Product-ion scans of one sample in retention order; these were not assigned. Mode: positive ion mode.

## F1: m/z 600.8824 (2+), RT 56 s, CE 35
90.9765  25
158.9640  37
178.2846  1
191.0766  2
193.0349  2
226.9515  100
227.9550  3
294.9392  3
362.9261  25
363.9296  1
430.9135  25
431.9162  2
498.9007  8
566.8879  8
634.8749  4
702.8617  3

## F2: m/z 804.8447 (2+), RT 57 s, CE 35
158.9640  26
178.2894  1
193.0350  1
226.9516  100
227.9548  1
294.9391  4
362.9261  29
430.9137  33
498.9011  11
566.8884  11
634.8757  8
702.8630  10
770.8501  9
838.8371  8
906.8244  6
974.8116  2
1042.7968  1

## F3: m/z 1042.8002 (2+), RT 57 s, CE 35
158.9639  23
178.2863  1
226.9515  100
227.9549  2
294.9391  5
362.9262  37
430.9137  36
431.9171  1
498.9011  15
566.8882  20
634.8757  21
702.8629  22
770.8500  12
838.8370  7
906.8241  4
974.8113  4
1008.8056  1
1042.7986  5
1110.7860  4
1178.7720  3
1246.7601  2
1314.7462  2

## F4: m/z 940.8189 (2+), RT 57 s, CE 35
158.9639  26
177.0609  1
191.0766  1
226.9515  100
227.9550  2
242.9254  1
294.9391  4
362.9261  30
363.9297  2
430.9135  35
431.9170  2
498.9009  14
566.8882  14
634.8757  10
702.8627  11
703.8661  1
770.8501  9
771.8534  1
838.8373  9
906.8240  10
974.8112  8
975.8150  1
1042.7983  8
1043.7999  1
1110.7856  6
1111.7910  1
1178.7729  4
1246.7592  2

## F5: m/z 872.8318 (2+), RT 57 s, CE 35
149.6077  2
149.6179  2
158.9639  27
191.0767  2
193.0349  1
226.9516  100
227.9551  1
294.9392  4
362.9262  31
430.9136  33
498.9011  12
566.8884  11
634.8757  9
702.8629  11
770.8501  9
838.8370  10
906.8240  8
974.8112  6
1042.7982  4
1110.7850  2

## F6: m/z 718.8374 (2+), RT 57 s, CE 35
106.9505  11
122.9244  3
158.9640  17
174.9380  16
178.2915  2
191.0767  15
226.9517  58
242.9254  100
258.8990  2
259.0642  1
294.9390  2
310.9131  9
327.0515  9
362.9261  16
378.8999  37
430.9137  16
446.8875  56
463.0258  2
498.9009  5
514.8747  9
531.0128  2
566.8881  3
582.8617  4
634.8752  2
650.8486  1
702.8629  3
718.8350  2
770.8505  1

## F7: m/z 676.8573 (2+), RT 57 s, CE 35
90.9765  18
106.9504  8
158.9640  28
174.9379  10
178.2843  2
200.0406  2
200.9520  11
226.9515  100
227.9549  4
242.9254  51
294.9391  3
310.9131  3
336.9270  5
362.9260  27
378.9000  14
404.9142  3
430.9134  28
446.8874  12
472.9013  3
498.9006  10
514.8746  4
566.8879  13
582.8615  5
634.8753  8
650.8486  3
702.8623  9
718.8354  3
770.8495  5

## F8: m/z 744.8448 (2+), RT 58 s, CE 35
106.9504  7
158.9640  27
174.9380  9
200.9521  13
226.9516  100
227.9550  3
242.9254  50
294.9391  4
310.9131  3
336.9271  6
362.9262  30
378.9001  13
404.9143  3
430.9138  31
446.8877  12
472.9019  6
498.9011  11
514.8750  4
540.8892  2
566.8883  11
582.8627  5
634.8759  8
650.8497  3
702.8630  12
718.8373  4
770.8501  8
786.8245  3
838.8373  5

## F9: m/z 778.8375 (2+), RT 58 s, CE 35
106.9504  6
158.9640  25
174.9380  9
178.2910  2
226.9516  100
227.9550  2
242.9254  51
294.9390  4
310.9130  3
362.9262  33
378.9001  14
430.9138  33
446.8878  13
498.9012  11
514.8750  5
566.8884  11
582.8622  5
634.8759  9
650.8496  4
702.8631  13
718.8369  4
770.8501  12
786.8242  4
838.8370  8
854.8106  3
906.8247  5
922.7984  1
974.8123  2

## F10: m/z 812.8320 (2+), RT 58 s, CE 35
106.9504  6
158.9639  24
174.9379  9
200.9521  4
226.9515  100
242.9253  51
294.9391  4
310.9131  3
336.9269  2
362.9260  30
378.8999  13
430.9135  36
446.8874  14
498.9008  11
514.8747  5
566.8880  11
582.8619  5
634.8752  9
650.8493  4
702.8623  12
718.8358  5
770.8494  11
786.8234  5
838.8361  10
854.8101  4
906.8236  7
922.7968  3
974.8099  4

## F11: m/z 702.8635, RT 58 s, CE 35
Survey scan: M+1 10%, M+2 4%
90.9766  50
158.9640  43
226.9516  100
294.9390  6
362.9260  33
430.9134  21
498.9004  2

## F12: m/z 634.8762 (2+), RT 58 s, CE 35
90.9763  22
158.9636  37
178.2899  2
226.9510  100
294.9385  3
362.9256  30
430.9129  25
498.9004  4
566.8874  2
634.8741  2

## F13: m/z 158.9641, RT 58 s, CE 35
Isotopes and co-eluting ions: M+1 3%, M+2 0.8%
46.9866  1
62.9815  2
90.9763  100

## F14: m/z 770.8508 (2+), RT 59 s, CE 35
158.9640  27
178.2896  1
226.9516  100
294.9390  3
362.9261  33
430.9135  41
498.9008  17
566.8879  9
634.8755  3
702.8621  2
770.8494  2
838.8359  1

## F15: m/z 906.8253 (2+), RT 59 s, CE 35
158.9639  23
178.2907  2
226.9516  100
294.9390  5
362.9260  32
430.9134  34
498.9008  22
566.8880  21
634.8752  13
702.8622  8
770.8496  4
838.8366  3
906.8237  3
974.8088  2
1042.7964  1
1110.7838  1

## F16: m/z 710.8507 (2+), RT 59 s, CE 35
106.9504  8
149.6123  2
149.6224  2
158.9639  27
174.9379  10
226.9515  100
227.9550  3
242.9253  54
243.9288  2
294.9389  4
310.9130  4
362.9259  31
363.9294  2
378.8997  14
430.9133  32
431.9164  2
446.8872  14
498.9006  11
514.8746  4
566.8876  12
582.8616  6
634.8752  10
650.8480  4
702.8621  11
718.8356  3
770.8487  8
786.8237  3
838.8358  3

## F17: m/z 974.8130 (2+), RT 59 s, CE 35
158.9639  22
178.2860  1
226.9515  100
227.9549  1
294.9389  5
362.9260  34
430.9134  37
431.9168  1
498.9007  15
566.8878  28
634.8752  18
702.8622  17
770.8489  7
838.8358  4
906.8234  4
974.8101  3
1042.7975  3
1110.7837  3
1178.7700  2

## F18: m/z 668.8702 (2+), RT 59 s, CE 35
90.9765  22
158.9639  32
178.2922  2
226.9515  100
227.9548  3
294.9389  3
362.9260  27
363.9293  1
430.9134  26
431.9165  2
498.9006  9
566.8878  11
634.8750  6
702.8621  5
770.8496  3

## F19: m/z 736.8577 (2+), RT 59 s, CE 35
158.9639  29
226.9515  100
227.9547  3
294.9390  4
362.9260  28
363.9291  1
430.9133  31
431.9167  1
498.9008  10
566.8876  10
634.8751  8
702.8621  11
703.8654  1
770.8492  7
838.8358  4
906.8225  2

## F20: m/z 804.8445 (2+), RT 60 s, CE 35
158.9640  28
226.9516  100
227.9549  1
294.9392  4
362.9263  30
430.9139  33
498.9012  10
566.8885  11
634.8760  9
702.8632  11
770.8505  9
838.8377  9
906.8243  5
974.8113  2

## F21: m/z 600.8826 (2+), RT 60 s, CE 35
90.9765  23
158.9639  37
178.2860  1
193.0348  1
226.9513  100
227.9547  2
294.9385  4
362.9258  24
430.9131  24
431.9164  2
498.9004  8
566.8874  8
634.8750  4
702.8605  2

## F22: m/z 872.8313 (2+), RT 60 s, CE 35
158.9639  26
178.2824  2
178.2924  3
226.9515  100
227.9549  2
242.9251  1
294.9390  5
362.9261  29
430.9136  34
498.9009  12
566.8880  13
634.8757  9
702.8627  12
770.8502  10
838.8370  10
906.8242  8
974.8099  6
1042.7980  4
1110.7847  3

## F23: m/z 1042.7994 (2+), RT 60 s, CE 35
158.9639  23
178.2905  2
226.9514  100
227.9548  1
294.9389  4
362.9259  36
430.9133  33
431.9166  1
498.9005  15
566.8878  18
634.8750  21
702.8622  22
770.8489  12
838.8363  5
906.8237  3
974.8095  3
1042.7975  4
1110.7853  3
1178.7709  3
1246.7574  2
1314.7463  1
1382.7332  1

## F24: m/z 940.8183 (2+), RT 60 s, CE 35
158.9638  25
178.2897  5
226.9514  100
227.9549  3
242.9253  2
294.9391  4
362.9258  29
363.9304  1
430.9131  37
431.9169  2
498.9004  14
566.8878  14
567.8899  1
634.8746  10
702.8616  11
770.8491  10
838.8353  10
839.8427  1
906.8223  9
907.8265  1
974.8093  8
1042.7968  8
1110.7830  7
1178.7712  4
1246.7571  2

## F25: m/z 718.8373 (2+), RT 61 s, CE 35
106.9502  12
122.9241  2
158.9635  14
174.9375  16
178.2851  3
191.0762  5
200.0401  1
226.9510  47
242.9248  100
258.8987  2
294.9383  2
310.9124  9
327.0508  3
362.9255  13
378.8994  38
430.9129  14
446.8867  54
498.9006  4
514.8739  9
566.8875  2
582.8611  3
634.8740  2
650.8480  1
702.8632  2
718.8361  1

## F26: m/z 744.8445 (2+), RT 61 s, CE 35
106.9504  6
158.9639  27
174.9379  10
178.2873  11
200.0404  4
200.9520  13
218.9196  6
219.0825  4
226.9515  100
227.9549  4
242.9253  55
294.9390  4
336.9269  7
362.9259  31
378.8998  15
430.9132  31
446.8871  13
472.9017  5
498.9008  11
514.8741  5
566.8876  12
582.8619  6
634.8749  9
650.8489  4
702.8618  14
718.8355  4
770.8488  8
838.8361  5

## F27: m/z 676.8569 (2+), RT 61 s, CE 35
90.9763  23
106.9501  7
120.0029  4
158.9636  36
174.9377  12
178.2890  21
200.0404  12
200.9517  11
216.9224  19
218.9196  32
219.0826  22
226.9514  100
242.9253  51
344.8660  6
355.0584  4
362.9261  29
378.9000  11
404.8220  9
404.9162  5
412.8540  12
414.8507  4
430.9137  23
446.8877  9
498.9018  10
566.8881  10
582.8619  5
634.8778  5
702.8651  7

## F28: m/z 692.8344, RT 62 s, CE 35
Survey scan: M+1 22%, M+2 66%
78.0772  10
80.9475  11
88.9026  11
172.0686  10
185.7893  14
188.8983  9
191.0399  100
207.0136  19
240.1685  10
345.0762  10
466.4846  11
529.1140  11
590.5532  10
600.8321  11
614.0585  11

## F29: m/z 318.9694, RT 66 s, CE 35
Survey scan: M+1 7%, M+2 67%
76.0392  2
80.9476  100
82.9446  5
84.0442  2
133.0603  3
138.9063  11
164.9300  2
203.0524  38

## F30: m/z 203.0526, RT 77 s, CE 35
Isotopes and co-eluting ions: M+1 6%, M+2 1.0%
53.9389  9
70.0649  21
84.0806  18
102.9564  8
116.0706  9
116.9711  8
117.9790  9
128.0762  8
141.1733  8
198.7979  9
203.0522  100

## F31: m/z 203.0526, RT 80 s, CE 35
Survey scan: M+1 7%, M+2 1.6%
43.0177  17
46.0650  11
53.9390  12
66.9458  9
70.0648  31
91.0540  9
100.0753  27
116.0702  12
127.0213  8
203.0521  100

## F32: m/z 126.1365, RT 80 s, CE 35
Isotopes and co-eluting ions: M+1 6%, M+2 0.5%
42.0416  19
43.0177  26
43.0449  10
44.0463  8
48.0744  9
49.0778  15
57.0411  6
59.0732  10
60.0744  9
61.0778  12
61.0917  22
62.0885  73
62.0950  34
63.0855  15
63.0918  100
65.0867  16
66.0899  13
115.8648  6

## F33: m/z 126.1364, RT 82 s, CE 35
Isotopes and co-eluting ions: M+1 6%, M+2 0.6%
45.0378  29
46.0584  28
59.9322  29
62.0884  100

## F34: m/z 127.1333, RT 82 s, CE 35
43.0450  18
44.0463  18
61.0777  14
61.0917  14
62.0884  85
62.0950  40
63.0918  100
65.0866  11
66.0900  19
97.9356  10

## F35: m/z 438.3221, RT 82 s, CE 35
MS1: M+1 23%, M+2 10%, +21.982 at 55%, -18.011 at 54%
62.0885  6
108.1256  3
126.1361  61
161.0444  6
170.1000  6
176.0665  10
177.0729  3
178.0792  6
180.0945  5
181.1011  6
190.0792  4
222.1579  10
223.1001  3
224.0850  3
237.1799  7
241.2081  7
251.1918  4
252.1761  4
269.2028  22
285.1978  23
287.2133  7
295.1820  5
313.1926  100
314.1982  7
331.2032  24
392.3157  4
420.3109  9
438.3219  18

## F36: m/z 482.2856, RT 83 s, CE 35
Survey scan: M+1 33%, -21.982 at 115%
126.1363  1
160.9299  3
162.0498  2
170.1002  100
171.1038  2
268.0488  4
375.1684  2
482.2876  6

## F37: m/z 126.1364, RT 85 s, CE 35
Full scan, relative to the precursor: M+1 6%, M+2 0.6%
42.0416  13
44.0462  7
48.0521  2
48.0744  8
49.0584  2
54.0662  2
57.0545  1
58.0697  6
60.0744  12
60.0855  2
61.0917  30
62.0885  100
65.0866  11
78.8984  1
111.9742  2
112.9035  1
113.0891  1
126.1360  23

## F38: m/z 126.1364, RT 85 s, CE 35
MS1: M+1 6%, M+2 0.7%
43.0177  34
44.0578  26
60.0375  22
61.0917  25
62.0884  52
63.0918  100

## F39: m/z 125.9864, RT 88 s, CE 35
41.0384  1
42.0416  13
44.0462  7
46.0697  1
48.0744  9
49.0584  4
54.0701  1
56.9646  2
57.0522  1
58.0697  7
60.0743  10
60.0854  1
61.0917  31
62.0885  100
65.0865  13
69.0333  3
83.8671  1
84.9594  3
104.9564  2

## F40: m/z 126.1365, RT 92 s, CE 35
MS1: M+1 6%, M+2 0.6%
41.0384  4
42.0336  4
42.0416  15
44.0462  8
48.0522  1
48.0744  10
49.0585  3
55.0020  1
56.9604  1
56.9646  11
57.9347  1
58.0649  2
58.0697  6
60.0743  10
60.0855  1
61.0917  30
62.0885  100
65.0865  11
69.0332  5
71.9291  2
80.0493  3
81.1100  2
84.9594  12
88.0228  2
89.9399  1
93.0143  1
108.0442  2
126.1360  12

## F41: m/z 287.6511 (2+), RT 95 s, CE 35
70.0651  15
72.0807  52
84.0444  100
87.0553  19
96.0443  7
102.0549  14
112.0869  4
113.0709  5
115.0502  18
115.0866  4
116.0706  12
129.1022  24
141.0659  22
142.0976  4
158.0924  13
166.1080  11
169.0608  39
175.1190  59
194.6188  22
198.0872  6
223.1297  13
224.1733  6
252.1682  5
270.1788  16
274.1874  25
331.2089  28
388.2301  21
445.2514  6

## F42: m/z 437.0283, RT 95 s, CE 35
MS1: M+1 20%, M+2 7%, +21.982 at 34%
98.9554  15
116.9660  56
117.9722  12
134.9996  36
160.0162  18
161.0225  100
162.0287  28
171.0070  11
184.9893  14
185.9957  54
187.0019  74
189.0508  11
204.0725  15
205.0789  34
215.0634  13
229.0459  29
230.0523  44
231.0586  40
233.0742  48
241.0236  69
249.0689  15
255.0252  26
256.0315  13
259.0533  29
275.0487  12
277.0641  22
302.0375  12
393.0396  19

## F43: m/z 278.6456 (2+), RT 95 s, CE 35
70.0649  17
72.0805  59
84.0442  100
87.0551  26
96.0441  10
112.0867  6
113.0707  6
115.0500  21
116.0704  14
129.1020  27
141.0657  26
142.0974  5
149.0232  10
158.0923  16
166.1080  15
169.0606  54
175.1189  80
178.2875  7
194.6188  25
198.0872  7
219.0571  7
223.1297  17
238.0822  6
269.6407  6
274.1876  32
283.1038  5
331.2092  31
388.2309  24

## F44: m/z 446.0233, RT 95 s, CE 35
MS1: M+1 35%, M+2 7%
70.0649  3
72.0805  8
87.9905  23
89.9729  4
90.9473  4
106.0010  36
129.1020  3
133.9626  12
133.9964  3
134.9702  6
135.0038  3
136.0115  3
149.9908  30
150.0242  9
151.9732  20
152.0065  10
161.9914  4
168.0015  4
170.0170  8
176.9794  3
177.9858  9
180.0016  4
194.9898  5
195.9962  6
205.9805  80
222.0424  7
223.9913  100
402.0319  4

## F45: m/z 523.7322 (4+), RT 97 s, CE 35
110.0712  20
181.0608  15
199.0713  9
217.0819  49
245.0769  40
316.1139  5
519.2298  7
519.4803  9
519.7311  5
523.7321  23
573.9308  8
574.2651  7
586.9343  5
587.2687  5
592.9382  40
593.2724  39
593.6066  15
610.9478  6
616.6171  90
616.9513  100
617.2854  40
617.6194  10
659.3240  7
659.8246  5
716.8373  5
752.3550  6
752.8566  6
756.4100  8

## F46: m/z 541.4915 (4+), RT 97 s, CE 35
110.0711  36
141.0657  40
159.0762  31
187.0713  57
217.0818  19
245.0768  18
316.1139  25
490.4727  15
536.9886  17
537.2393  23
541.4914  64
574.2651  16
592.9380  95
593.2722  100
593.6064  39
616.6166  75
616.9509  88
617.2856  30
653.6279  23
653.9619  22
659.3235  19
659.6310  79
659.9654  93
660.3000  35
697.9729  23
698.3069  29
752.3546  15
756.4100  20

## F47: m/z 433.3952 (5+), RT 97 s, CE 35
110.0711  81
141.0657  53
155.0814  23
159.0763  30
187.0713  49
217.0818  40
229.0488  22
245.0768  23
371.0022  22
389.0130  100
390.0150  24
433.3947  34
444.9554  40
490.4727  43
490.7233  35
490.9739  22
501.9059  39
502.2402  24
544.9202  34
545.2540  27
573.9307  31
574.2650  24
592.9379  76
593.2722  63
593.6064  25
616.6167  45
616.9513  39
756.4096  22

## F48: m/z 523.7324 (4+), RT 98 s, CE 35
110.0711  29
178.2917  11
181.0607  21
199.0711  11
217.0818  56
218.0855  6
245.0767  46
246.0799  6
316.1138  6
514.9741  5
519.4802  8
523.7316  23
574.2645  8
586.9345  6
592.9379  33
593.2717  42
593.6061  21
593.9398  12
610.6125  7
616.6163  66
616.9507  100
617.2850  66
617.6190  26
617.9533  10
659.3233  8
716.8350  7
717.3361  6
756.4093  9

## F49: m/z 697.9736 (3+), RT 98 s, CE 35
110.0708  8
181.0603  7
199.0708  3
217.0813  14
245.0762  13
440.2344  2
593.2729  2
616.6182  3
659.3236  5
659.8246  4
691.9683  2
697.9733  100
717.3392  2
752.3542  3
752.8557  3
756.4089  3
817.3768  2
860.3939  3
879.8989  3
880.3989  3
888.9019  6
889.4039  8
889.9067  2
915.4155  2
915.9171  2
924.4206  4
924.9200  5
1051.5353  3

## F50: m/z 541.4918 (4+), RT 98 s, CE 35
110.0709  50
141.0654  53
149.6034  22
149.6136  31
149.6238  22
159.0760  34
187.0709  67
217.0815  30
245.0764  21
316.1136  26
537.2395  19
541.4908  60
592.9377  100
593.2721  100
593.6058  57
593.9398  31
616.6161  66
616.9507  68
617.2846  46
653.6266  21
653.9604  27
659.6307  77
659.9650  87
660.2997  48
660.6343  30
697.9726  23
698.3072  29
889.4026  19

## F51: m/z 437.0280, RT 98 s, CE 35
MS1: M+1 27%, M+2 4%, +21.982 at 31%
98.9553  16
116.9657  69
134.9993  30
160.0159  23
161.0220  100
162.0283  28
184.9890  21
185.9951  56
187.0014  75
187.0349  11
204.0719  10
205.0785  26
214.9963  11
215.0629  16
219.9658  13
229.0455  36
230.0517  38
231.0579  38
233.0734  49
241.0227  62
249.0680  13
255.0241  31
256.0304  13
259.0524  28
277.0630  26
346.0258  13
375.0258  15
393.0377  32

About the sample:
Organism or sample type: Homo sapiens
MS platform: Thermo Orbitrap Fusion Lumos Tribrid
Material: bone marrow serum
Time: day 28 after CAR T infusion
Clinical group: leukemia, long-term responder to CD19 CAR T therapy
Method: reversed-phase positive
Treatment: CD19 CAR T cell therapy
Sample: outcome: Long-term responders
Study: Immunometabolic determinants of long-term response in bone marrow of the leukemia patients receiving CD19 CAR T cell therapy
